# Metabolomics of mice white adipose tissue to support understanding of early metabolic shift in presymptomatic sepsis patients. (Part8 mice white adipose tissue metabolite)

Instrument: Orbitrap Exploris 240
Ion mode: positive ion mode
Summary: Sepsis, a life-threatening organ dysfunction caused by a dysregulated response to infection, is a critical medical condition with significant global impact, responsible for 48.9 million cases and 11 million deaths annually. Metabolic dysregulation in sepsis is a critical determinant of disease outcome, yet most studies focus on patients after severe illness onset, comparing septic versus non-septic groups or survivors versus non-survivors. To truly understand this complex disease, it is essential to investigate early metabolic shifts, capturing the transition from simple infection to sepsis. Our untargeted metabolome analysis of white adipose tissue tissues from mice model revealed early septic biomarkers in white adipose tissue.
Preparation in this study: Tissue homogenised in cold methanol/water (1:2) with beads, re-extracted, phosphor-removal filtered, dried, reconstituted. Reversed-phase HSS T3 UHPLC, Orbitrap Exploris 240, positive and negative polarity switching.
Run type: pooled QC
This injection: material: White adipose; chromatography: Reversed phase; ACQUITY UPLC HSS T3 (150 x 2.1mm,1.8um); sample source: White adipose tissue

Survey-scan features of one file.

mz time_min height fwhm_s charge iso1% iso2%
320.975 1.08 1.4e5 3 - - -
275.208 1.08 1.3e5 3 - - -
357.056 1.08 1.1e5 3 - - -
225.016 1.08 9.7e4 5 - - -
336.842 1.08 9.6e4 3 - - -
120.966 1.09 3.9e5 3 - - -
283.019 1.09 3.9e5 4 1 10 -
335.074 1.09 2.7e5 5 - - -
84.911 1.09 1.4e5 3 - - -
298.993 1.09 1.4e5 4 - - -
275.053 1.10 3.9e5 3 - - -
98.984 1.10 2.1e5 3 - - -
164.008 1.10 2.0e5 3 - - -
127.039 1.10 8.1e4 6 - - -
130.086 1.12 7.5e5 5 1 7 -
142.026 1.12 4.7e5 4 - - -
116.071 1.12 3.7e5 6 - - -
243.026 1.12 3.0e5 4 - - -
109.028 1.12 1.9e5 3 - - -
241.031 1.12 1.7e5 3 - - -
181.071 1.12 1.7e5 3 - - -
205.155 1.12 1.6e5 3 - - -
84.081 1.12 1.5e5 6 - - -
223.075 1.12 1.4e5 3 - - -
253.008 1.12 1.2e5 4 - - -
195.003 1.12 1.0e5 2 - - -
97.028 1.12 9.9e4 4 - - -
70.065 1.12 9.3e4 6 - - -
129.102 1.12 8.7e4 3 - - -
107.930 1.12 8.4e4 3 - - -
134.045 1.13 8.4e5 3 - - -
169.986 1.13 6.1e5 3 - - -
86.096 1.13 5.1e5 3 - - -
161.128 1.13 3.5e5 3 - - -
163.978 1.13 3.5e5 3 - - -
185.960 1.13 3.3e5 3 - - -
412.113 1.13 3.0e5 3 - - -
213.207 1.13 3.0e5 4 1 14 -
173.021 1.13 2.8e5 3 - - -
116.034 1.13 2.7e5 3 - - -
191.139 1.13 2.2e5 3 - - -
74.024 1.13 1.4e5 3 - - -
209.132 1.13 9.4e4 2 - - -
137.046 1.13 7.8e4 3 - - -
251.037 1.14 7.1e5 3 - - -
308.938 1.14 6.7e5 3 - - -
108.011 1.14 4.8e5 3 - - -
222.029 1.14 4.1e5 3 - - -
275.171 1.14 3.5e5 3 - - -
310.935 1.14 3.5e5 3 - - -
344.915 1.14 3.4e5 3 - - -
185.071 1.14 3.2e5 3 - - -
125.000 1.14 2.9e5 3 - - -
196.968 1.14 2.5e5 4 - - -
273.969 1.14 2.2e5 3 - - -
367.139 1.14 1.7e5 3 - - -
157.074 1.14 1.7e5 3 - - -
331.070 1.14 1.1e5 2 - - -
267.098 1.14 1.1e5 3 - - -
304.956 1.14 1.0e5 2 - - -
127.019 1.14 7.4e4 3 - - -
109.076 1.15 3.1e5 3 - - -
290.100 1.15 2.8e5 3 - - -
218.150 1.15 2.6e5 5 - - -
335.022 1.15 2.4e5 3 - - -
127.106 1.15 2.3e5 3 - - -
198.053 1.15 1.8e5 3 - - -
172.992 1.15 1.6e5 9 - - -
197.952 1.15 9.4e4 4 - - -
175.144 1.16 7.7e5 3 - - -
216.063 1.16 7.2e5 3 - - -
92.016 1.16 2.0e5 3 - - -
283.998 1.16 1.1e5 3 - - -
248.160 1.16 7.6e4 3 - - -
243.109 1.16 7.5e4 4 - - -
189.980 1.17 1.2e5 3 - - -
101.071 1.18 4.8e5 3 - - -
169.058 1.18 3.1e5 3 - - -
326.108 1.18 2.5e5 3 - - -
290.087 1.18 1.8e5 3 - - -
247.001 1.18 1.7e5 3 - - -
148.074 1.18 1.4e5 3 - - -
148.097 1.18 9.7e4 9 - - -
74.060 1.19 6.6e5 4 - - -
151.048 1.19 9.4e4 3 - - -
102.091 1.20 9.4e5 3 - - -
73.969 1.20 3.3e5 13 - - -
348.007 1.20 2.7e5 3 - - -
132.066 1.20 1.7e5 4 - - -
125.001 1.21 6.7e5 3 - - -
102.055 1.21 5.7e5 5 - - -
358.035 1.21 5.5e5 3 - - -
140.143 1.21 3.0e5 3 - - -
357.027 1.21 2.7e5 3 - - -
124.998 1.21 2.2e5 3 - - -
76.076 1.21 1.7e5 4 - - -
247.058 1.21 1.4e5 4 - - -
71.073 1.21 1.2e5 3 - - -
71.074 1.21 1.1e5 3 - - -
121.954 1.21 1.0e5 21 - - -
170.092 1.22 9.4e5 3 - - -
153.092 1.22 8.5e5 3 - - -
262.103 1.22 5.7e5 3 - - -
198.097 1.22 5.1e5 3 - - -
106.086 1.22 3.0e5 3 - - -
180.087 1.22 2.9e5 4 - - -
198.124 1.22 2.4e5 3 - - -
135.081 1.22 2.3e5 3 - - -
247.986 1.22 1.9e5 3 - - -
86.060 1.22 1.8e5 5 - - -
136.985 1.22 7.4e4 9 - - -
104.071 1.24 6.2e5 4 - - -
301.152 1.24 3.1e5 3 - - -
145.050 1.24 7.5e4 5 - - -
203.053 1.25 7.2e5 6 - - -
160.097 1.25 3.9e5 3 - - -
132.102 1.25 1.4e5 11 - - -
172.152 1.25 7.9e4 7 - - -
148.114 1.26 3.2e5 2 - - -
219.027 1.26 1.0e5 5 - - -
227.114 1.27 1.8e5 3 - - -
122.027 1.27 1.6e5 3 - - -
140.068 1.28 2.0e5 4 - - -
505.830 1.28 9.1e4 4 - - -
156.042 1.29 1.3e5 3 - - -
150.113 1.29 8.8e4 3 - - -
72.961 1.29 7.6e4 8 - - -
241.130 1.30 8.0e5 3 - - -
159.076 1.30 2.9e5 3 - - -
89.964 1.31 4.8e5 22 - - -
176.103 1.31 2.5e5 3 - - -
80.049 1.31 2.4e5 14 - - -
233.063 1.31 8.6e4 3 - - -
168.087 1.32 3.9e5 3 - - -
164.128 1.32 2.4e5 3 - - -
146.081 1.32 1.7e5 5 - - -
163.940 1.32 1.1e5 7 - - -
264.873 1.32 1.0e5 7 - - -
263.889 1.32 8.6e4 6 - - -
189.016 1.32 7.3e4 3 - - -
168.065 1.33 5.3e5 3 - - -
138.055 1.33 4.5e5 3 - - -
260.053 1.33 4.2e5 3 - - -
222.097 1.33 3.1e5 3 - - -
126.055 1.33 2.3e5 3 - - -
144.066 1.33 2.2e5 4 - - -
150.076 1.33 1.6e5 3 - - -
133.050 1.33 1.4e5 3 - - -
151.097 1.35 8.2e4 4 - - -
97.076 1.35 8.1e4 4 - - -
104.071 1.36 7.2e5 3 - - -
87.044 1.36 4.2e5 4 - - -
170.092 1.36 1.1e5 2 - - -
115.037 1.37 8.9e5 3 - - -
192.980 1.37 7.3e5 3 - - -
181.033 1.37 2.1e5 3 - - -
292.904 1.37 1.5e5 3 - - -
193.151 1.38 3.7e5 3 - - -
313.310 1.38 2.5e5 285 - - -
288.248 1.38 2.2e5 3 - - -
114.055 1.38 1.5e5 5 - - -
111.148 1.39 7.7e5 4 - - -
203.086 1.39 7.1e5 3 - - -
73.969 1.39 4.0e5 46 - - -
68.130 1.39 2.7e5 4 - - -
66.116 1.39 1.9e5 3 - - -
68.129 1.39 1.6e5 5 - - -
146.937 1.39 1.3e5 8 - - -
102.091 1.40 8.9e5 3 - - -
85.028 1.40 8.9e5 3 - - -
163.110 1.40 5.1e5 3 - - -
88.076 1.40 4.8e5 5 - - -
322.879 1.40 1.3e5 5 - - -
72.937 1.40 8.4e4 44 - - -
247.042 1.42 7.2e5 3 1 9 -
235.092 1.42 1.3e5 3 - - -
76.076 1.44 7.9e5 2 - - -
224.076 1.44 2.6e5 3 - - -
189.039 1.44 2.0e5 2 - - -
242.087 1.44 1.6e5 3 - - -
263.016 1.44 1.5e5 3 - - -
165.076 1.44 1.2e5 2 - - -
138.055 1.46 4.9e5 2 - - -
144.066 1.46 4.1e5 4 1 7 -
360.150 1.46 2.3e5 5 - - -
161.092 1.46 1.4e5 3 - - -
365.105 1.46 1.0e5 5 - - -
278.128 1.46 9.7e4 3 - - -
168.066 1.47 5.4e5 5 1 8 -
162.076 1.47 2.9e5 3 - - -
260.053 1.47 2.5e5 3 - - -
465.169 1.47 2.2e5 2 - - -
126.055 1.47 2.1e5 4 - - -
215.995 1.47 2.0e5 3 - - -
184.073 1.47 1.4e5 14 - - -
89.964 1.49 4.3e5 2 - - -
173.042 1.49 2.8e5 3 - - -
120.066 1.49 2.1e5 3 - - -
168.087 1.49 1.1e5 2 - - -
150.076 1.49 8.0e4 3 - - -
191.103 1.50 2.5e5 5 - - -
176.128 1.52 7.2e5 3 1 9 -
257.247 1.52 1.4e5 295 - - -
224.113 1.53 3.8e5 3 - - -
118.943 1.53 1.8e5 40 - - -
154.059 1.53 9.0e4 3 - - -
192.123 1.53 8.6e4 3 - - -
206.102 1.53 8.0e4 3 - - -
147.076 1.54 4.3e5 3 - - -
345.078 1.54 3.3e5 2 - - -
127.050 1.54 1.4e5 9 - - -
136.048 1.54 1.2e5 3 - - -
227.126 1.54 9.1e4 3 - - -
162.956 1.55 7.0e5 3 - - -
189.135 1.55 6.7e5 3 - - -
332.147 1.55 6.1e5 2 - - -
286.105 1.55 4.4e5 2 - - -
219.098 1.55 3.7e5 2 - - -
134.027 1.55 3.4e5 2 - - -
100.076 1.55 2.7e5 3 - - -
163.940 1.55 2.5e5 3 - - -
246.181 1.55 2.4e5 3 - - -
143.082 1.55 2.4e5 2 - - -
87.044 1.55 2.4e5 3 - - -
232.001 1.55 2.3e5 3 - - -
134.961 1.55 2.2e5 22 - - -
252.144 1.55 2.1e5 5 - - -
119.959 1.55 1.8e5 37 - - -
88.021 1.55 1.5e5 2 - - -
188.128 1.55 1.4e5 3 - - -
102.055 1.55 1.4e5 3 - - -
249.156 1.55 1.3e5 2 - - -
316.058 1.55 1.3e5 2 - - -
72.961 1.55 1.1e5 10 - - -
159.946 1.55 1.0e5 9 - - -
83.060 1.55 8.4e4 35 - - -
181.951 1.55 7.6e4 3 - - -
276.192 1.56 7.5e5 2 - - -
172.992 1.56 1.9e5 24 - - -
201.087 1.56 1.7e5 3 - - -
148.060 1.56 8.7e4 3 - - -
260.197 1.57 1.7e5 3 - - -
215.016 1.58 4.0e5 3 1 9 -
224.077 1.58 1.9e5 11 - - -
230.990 1.58 1.2e5 3 - - -
169.097 1.58 9.8e4 3 - - -
165.076 1.58 7.7e4 5 - - -
152.071 1.58 7.5e4 7 - - -
89.964 1.59 5.5e5 9 - - -
292.018 1.62 2.5e5 4 - - -
521.106 1.62 1.6e5 3 - - -
132.102 1.62 1.4e5 4 - - -
277.103 1.62 1.1e5 4 - - -
294.016 1.62 9.9e4 4 - - -
302.026 1.62 9.6e4 3 - - -
523.104 1.62 8.3e4 3 - - -
252.078 1.62 7.7e4 3 - - -
259.093 1.62 7.6e4 3 - - -
365.106 1.62 7.3e4 4 - - -
284.089 1.63 4.7e5 4 1 9 -
104.107 1.63 4.6e5 13 - - -
84.044 1.63 2.5e5 10 1 6 -
161.092 1.64 7.0e5 3 - - -
144.066 1.64 6.0e5 3 1 7 -
116.107 1.64 1.1e5 4 - - -
90.091 1.64 1.1e5 4 - - -
175.108 1.66 8.3e4 4 - - -
163.060 1.67 1.0e5 4 - - -
217.068 1.67 9.0e4 4 - - -
89.964 1.68 6.0e5 10 - - -
188.115 1.69 2.8e5 4 2 19 -
375.224 1.69 1.8e5 4 - - -
248.113 1.73 3.9e5 4 1 13 -
141.066 1.73 2.5e5 4 - - -
127.073 1.75 3.8e5 4 - - -
462.825 1.76 1.6e5 12 1 17 18
198.087 1.76 1.1e5 4 - - -
484.828 1.76 8.5e4 27 1 19 -
187.108 1.78 2.3e5 4 - - -
232.129 1.78 1.2e5 4 - - -
317.193 1.78 8.8e4 4 - - -
203.223 1.79 2.4e5 145 - - -
72.081 1.80 7.5e5 3 - - -
123.055 1.80 4.7e5 33 1 7 -
216.140 1.80 2.6e5 3 - - -
360.224 1.80 1.0e5 3 - - -
229.118 1.80 9.6e4 4 - - -
324.059 1.81 2.2e5 3 - - -
255.098 1.83 4.7e5 3 1 13 -
218.011 1.83 2.1e5 4 - - -
116.107 1.83 7.4e4 4 - - -
160.133 1.84 8.5e4 4 - - -
104.071 1.86 2.9e5 2 - - -
122.071 1.87 3.3e5 3 - - -
74.096 1.87 3.1e5 4 - - -
88.076 1.87 2.3e5 131 - - -
144.048 1.87 1.3e5 3 - - -
159.013 1.87 1.1e5 39 - - -
256.275 1.88 5.6e5 2 1 16 -
325.043 1.88 4.9e5 3 - - -
167.091 1.88 4.3e5 18 1 7 -
140.143 1.88 2.9e5 2 - - -
173.165 1.88 1.5e5 3 - - -
282.290 1.88 1.3e5 2 - - -
97.028 1.88 1.2e5 3 - - -
395.411 1.88 9.1e4 2 - - -
245.113 1.88 8.8e4 3 - - -
267.137 1.90 3.5e5 2 - - -
69.045 1.90 3.0e5 18 - - -
274.187 1.91 5.2e5 4 1 12 -
205.118 1.91 3.3e5 3 - - -
131.118 1.91 2.1e5 4 - - -
134.081 1.91 2.1e5 3 - - -
191.972 1.91 2.0e5 130 - - -
246.156 1.91 8.3e4 3 - - -
185.128 1.91 8.2e4 8 - - -
132.958 1.92 3.0e5 37 - - -
96.044 1.92 2.2e5 16 - - -
114.066 1.92 8.1e4 21 - - -
116.071 1.93 8.1e5 4 1 6 -
130.050 1.93 7.6e5 3 1 7 -
84.044 1.93 4.6e5 6 1 5 -
76.039 1.94 1.0e5 4 - - -
145.050 1.96 3.0e5 5 1 7 -
180.087 1.96 2.9e5 4 - - -
173.092 1.96 7.8e4 4 - - -
85.028 1.97 1.6e5 4 - - -
163.060 1.97 1.2e5 4 - - -
223.148 1.98 9.0e4 4 - - -
205.101 2.01 6.2e5 3 1 9 -
130.086 2.01 2.2e5 4 - - -
150.969 2.01 1.7e5 31 - - -
231.170 2.02 1.4e5 4 - - -
388.230 2.03 1.1e5 4 - - -
233.149 2.03 7.3e4 3 - - -
264.873 2.04 2.7e5 29 1 6 -
79.956 2.04 1.1e5 15 - - -
282.883 2.04 1.0e5 29 - - -
162.076 2.07 5.0e5 4 1 7 -
144.066 2.07 3.4e5 4 1 7 -
190.964 2.09 5.6e5 4 1 3 3
189.073 2.09 2.8e5 5 1 7 -
308.899 2.09 1.9e5 6 1 12 9
162.969 2.09 1.3e5 4 - - -
144.958 2.09 1.3e5 4 - - -
307.915 2.09 8.9e4 5 - - -
115.050 2.09 7.2e4 4 - - -
233.113 2.11 2.7e5 4 - - -
89.964 2.12 6.1e5 20 - - -
146.118 2.14 5.7e5 4 1 7 -
176.984 2.15 1.2e5 4 - - -
189.123 2.18 9.9e4 4 - - -
219.134 2.20 2.4e5 4 - - -
141.959 2.24 1.4e5 7 - - -
112.051 2.25 2.8e5 6 - - -
185.185 2.25 8.9e4 5 - - -
158.118 2.29 5.2e5 4 1 9 -
186.112 2.29 1.1e5 4 - - -
249.983 2.33 9.3e4 4 - - -
133.032 2.34 6.9e5 4 1 6 4
104.053 2.34 4.5e5 4 1 5 4
89.964 2.39 6.5e5 23 - - -
274.187 2.42 1.4e5 5 1 11 -
74.096 2.44 2.1e5 16 1 8 -
119.959 2.44 1.5e5 75 - - -
145.049 2.46 4.0e5 5 1 6 -
85.028 2.46 3.9e5 5 - - -
205.121 2.46 1.4e5 5 - - -
141.066 2.47 7.4e4 4 - - -
362.010 2.49 1.3e5 4 1 21 -
179.048 2.49 1.3e5 4 - - -
161.092 2.49 9.9e4 4 - - -
260.197 2.49 7.8e4 4 - - -
192.159 2.51 9.8e4 4 - - -
84.044 2.63 3.8e5 10 1 5 -
86.096 2.67 2.6e5 6 1 6 -
260.197 2.72 1.7e5 5 1 12 -
229.155 2.75 1.9e5 6 - - -
462.825 2.76 1.3e5 110 - - -
176.972 2.77 2.1e5 199 - - -
124.039 2.81 2.0e5 5 1 5 -
146.092 2.84 3.7e5 5 1 6 -
69.045 2.84 3.6e5 86 - - -
187.058 2.85 1.1e5 5 - - -
89.964 2.86 7.2e5 14 - - -
133.050 2.86 9.1e4 5 - - -
150.076 2.86 7.7e4 5 - - -
115.963 2.87 1.0e5 165 - - -
114.066 2.89 7.6e4 82 - - -
192.159 2.94 1.9e5 5 1 10 -
89.964 3.01 7.2e5 5 - - -
247.129 3.05 2.1e5 5 1 9 -
189.123 3.09 3.3e5 5 1 9 -
204.087 3.11 2.5e5 5 1 7 -
186.076 3.11 1.1e5 5 - - -
212.113 3.17 8.4e4 5 - - -
135.969 3.19 4.1e5 93 - - -
89.964 3.20 7.6e5 12 - - -
306.159 3.26 9.6e4 5 1 14 -
139.050 3.34 4.1e5 5 1 8 -
